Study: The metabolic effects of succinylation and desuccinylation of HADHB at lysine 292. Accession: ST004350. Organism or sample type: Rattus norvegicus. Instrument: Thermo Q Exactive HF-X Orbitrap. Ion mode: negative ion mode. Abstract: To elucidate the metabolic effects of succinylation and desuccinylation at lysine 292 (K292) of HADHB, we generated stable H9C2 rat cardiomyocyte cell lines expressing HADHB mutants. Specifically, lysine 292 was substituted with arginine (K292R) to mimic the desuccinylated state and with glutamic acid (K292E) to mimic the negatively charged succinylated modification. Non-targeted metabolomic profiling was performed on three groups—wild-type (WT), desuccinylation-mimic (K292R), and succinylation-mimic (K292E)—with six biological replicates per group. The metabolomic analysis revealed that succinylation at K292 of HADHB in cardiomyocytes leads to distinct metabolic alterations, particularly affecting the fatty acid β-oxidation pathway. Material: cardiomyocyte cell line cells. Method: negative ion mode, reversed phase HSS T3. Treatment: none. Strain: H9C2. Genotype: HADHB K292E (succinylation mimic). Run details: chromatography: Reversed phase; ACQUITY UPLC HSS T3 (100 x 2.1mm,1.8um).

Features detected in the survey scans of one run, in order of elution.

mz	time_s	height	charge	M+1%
82.0698	251	4.5e6	-	-
144.0440	251	4.4e6	-	-
169.0857	251	4.0e6	-	-
224.0372	251	3.0e6	-	-
284.0494	251	1.1e6	-	-
126.4309	252	2.7e6	-	-
125.6897	252	2.6e6	-	-
238.0739	252	2.1e6	-	-
357.1134	252	2.1e6	-	-
199.1692	252	1.9e6	-	-
268.0414	252	1.7e6	-	-
888.8835	252	1.4e6	-	-
291.0844	252	1.2e6	-	-
99.0439	252	1.2e6	-	-
142.0499	252	1.2e6	-	-
486.1380	252	4.4e6	-	-
887.8891	252	3.8e6	2	79
274.1042	252	2.7e6	-	-
179.0701	252	2.3e6	-	-
350.1078	252	1.5e6	-	-
163.0393	252	1.5e6	-	-
89.0266	252	1.3e6	-	-
186.0160	253	3.6e6	-	-
117.0546	253	1.3e6	-	-
89.0199	253	1.3e6	-	-
414.1323	254	5.7e6	-	-
203.0309	254	4.4e6	-	-
207.0572	254	1.1e6	-	-
227.2007	254	2.2e6	-	-
178.9870	254	1.6e6	-	-
129.0909	254	1.0e6	-	-
239.0771	255	3.2e6	-	-
542.1248	255	2.5e6	-	-
175.0963	255	2.1e6	-	-
269.2114	255	9.2e5	-	-
241.1077	255	8.8e5	-	-
337.1220	255	7.8e5	-	-
302.1430	256	2.4e6	-	-
276.9741	256	2.3e6	-	-
415.1336	256	1.1e6	-	-
374.1758	256	1.0e6	-	-
88.0029	256	8.0e5	-	-
242.0775	256	7.1e5	-	-
145.0860	257	5.8e6	-	-
134.9423	257	9.6e5	-	-
126.0422	257	8.4e5	-	-
253.2171	257	6.4e5	-	-
96.9209	257	5.2e5	-	-
111.0804	258	6.3e5	-	-
130.9564	258	4.5e5	-	-
256.2352	258	3.6e6	-	-
227.0923	258	2.5e6	-	-
225.0072	258	1.9e6	-	-
155.0009	258	1.9e6	-	-
308.9573	258	1.2e6	-	-
427.0246	258	5.5e5	-	-
140.0344	258	5.0e5	-	-
277.0159	259	5.1e6	1	19
224.0274	259	3.7e6	-	-
225.0247	259	2.2e6	-	-
247.0601	259	1.7e6	-	-
301.0587	259	1.2e6	-	-
225.1124	259	7.6e5	-	-
102.0550	259	7.4e5	-	-
98.9548	259	6.5e5	-	-
260.9756	259	6.4e5	-	-
182.9796	259	5.9e5	-	-
127.0575	259	5.9e5	-	-
133.0491	259	5.0e5	-	-
271.9399	259	4.8e5	-	-
157.0127	259	4.7e5	-	-
135.0442	260	3.7e6	-	-
175.0755	260	4.7e5	-	-
87.0109	260	4.3e5	-	-
215.1283	260	8.5e5	-	-
141.0910	260	7.0e5	-	-
91.0541	260	5.8e5	-	-
217.0470	260	5.6e5	-	-
207.0223	261	1.4e6	-	-
132.9907	261	8.3e5	-	-
119.9459	261	7.5e5	-	-
94.9797	261	5.6e5	-	-
259.1183	261	5.5e5	-	-
194.9876	261	4.5e5	-	-
156.8939	261	4.3e5	-	-
308.0985	262	2.3e6	-	-
446.1948	262	1.4e6	-	-
213.0555	262	7.4e5	-	-
219.0657	262	5.9e5	-	-
88.0110	262	5.4e5	-	-
214.1446	263	4.3e6	-	-
186.1127	263	2.1e6	-	-
908.9029	263	1.6e6	2	89
335.1104	263	1.1e6	-	-
438.1692	263	7.9e5	-	-
522.1578	263	7.6e5	-	-
96.9758	263	6.0e5	-	-
283.4535	263	5.4e5	-	-
338.0475	263	5.1e5	-	-
229.1076	263	4.7e5	-	-
183.9914	264	1.4e6	-	-
474.1443	264	1.4e6	-	-
171.0268	264	1.4e6	-	-
371.0870	264	6.5e5	-	-
153.0547	264	5.9e5	-	-
178.9718	264	3.9e6	-	-
243.1236	264	1.4e6	-	-
378.1075	264	9.0e5	-	-
113.9879	264	6.5e5	-	-
295.1181	264	6.3e5	-	-
376.9653	264	5.6e5	-	-
265.1064	264	5.5e5	-	-
88.9870	264	5.3e5	-	-
96.9553	264	4.5e5	-	-
149.0597	265	1.9e6	-	-
165.0910	265	1.2e6	-	-
251.1110	265	1.2e6	-	-
149.0235	265	5.4e5	-	-
300.9713	265	4.2e5	-	-
177.0550	266	5.4e6	1	11
166.0135	266	4.4e6	-	-
623.2606	266	3.6e6	-	-
179.0340	266	1.3e6	-	-
195.0649	266	1.2e6	-	-
427.1656	266	1.1e6	-	-
197.1175	266	8.1e5	-	-
411.1938	266	7.7e5	-	-
139.1114	266	7.6e5	-	-
338.1433	266	6.8e5	-	-
193.0496	266	6.4e5	-	-
387.1492	266	6.4e5	-	-
292.9592	266	6.3e5	-	-
180.9882	266	4.2e5	-	-
113.0595	267	3.4e6	-	-
625.2602	267	1.6e6	-	-
245.1386	267	1.5e6	-	-
133.0648	267	1.3e6	-	-
289.0088	267	8.9e5	-	-
168.1022	267	8.6e5	-	-
384.1213	267	7.6e5	-	-
388.1520	267	4.8e5	-	-
506.6908	267	2.7e6	2	70
106.9797	267	9.7e5	-	-
264.1268	267	7.2e5	-	-
243.0868	267	7.0e5	-	-
97.0285	267	4.7e5	-	-
180.0659	267	4.3e5	-	-
108.9009	267	4.2e5	-	-
118.9683	268	1.7e6	-	-
223.0186	268	1.1e6	-	-
172.1418	268	8.7e5	-	-
125.0592	268	7.9e5	-	-
300.0249	268	5.2e5	-	-
166.0505	268	4.9e5	-	-
108.0442	268	4.7e5	-	-
299.0258	269	1.7e6	-	-
146.9820	269	7.9e5	-	-
358.1331	269	6.9e5	-	-
196.0246	269	6.7e5	-	-
294.1367	269	5.9e5	-	-
144.0291	269	5.2e5	-	-
353.0123	269	5.0e5	-	-
173.1071	269	4.3e5	-	-
207.1055	269	5.5e6	-	-
208.0060	269	2.4e6	-	-
255.1228	269	1.8e6	-	-
146.0363	269	9.3e5	-	-
229.1437	269	8.6e5	-	-
149.0454	269	7.9e5	-	-
122.0237	269	7.2e5	-	-
192.9575	269	6.8e5	-	-
252.4900	269	5.9e5	-	-
176.0918	269	4.7e5	-	-
253.0919	269	4.6e5	-	-
177.0397	269	4.6e5	-	-
243.0092	270	4.7e6	-	-
275.1105	270	1.1e6	-	-
211.0964	270	8.8e5	-	-
127.0137	270	5.7e5	-	-
169.0496	270	5.5e5	-	-
191.0735	270	5.3e5	-	-
130.0580	270	5.1e5	-	-
229.0604	270	4.8e5	-	-
524.2066	271	1.9e6	-	-
294.4801	271	8.0e5	-	-
127.0688	271	5.2e5	-	-
484.7324	273	1.6e6	-	-
299.0523	273	1.6e6	-	-
269.9596	273	1.4e6	-	-
141.0093	273	1.2e6	-	-
207.9598	273	2.8e6	-	-
251.0918	273	2.7e6	-	-
322.9929	273	2.5e6	-	-
229.2140	273	1.5e6	-	-
151.0099	273	1.5e6	-	-
143.0340	273	1.4e6	-	-
108.0206	273	1.4e6	-	-
185.9779	273	1.3e6	-	-
127.0388	273	1.2e6	-	-
98.9727	273	1.1e6	-	-
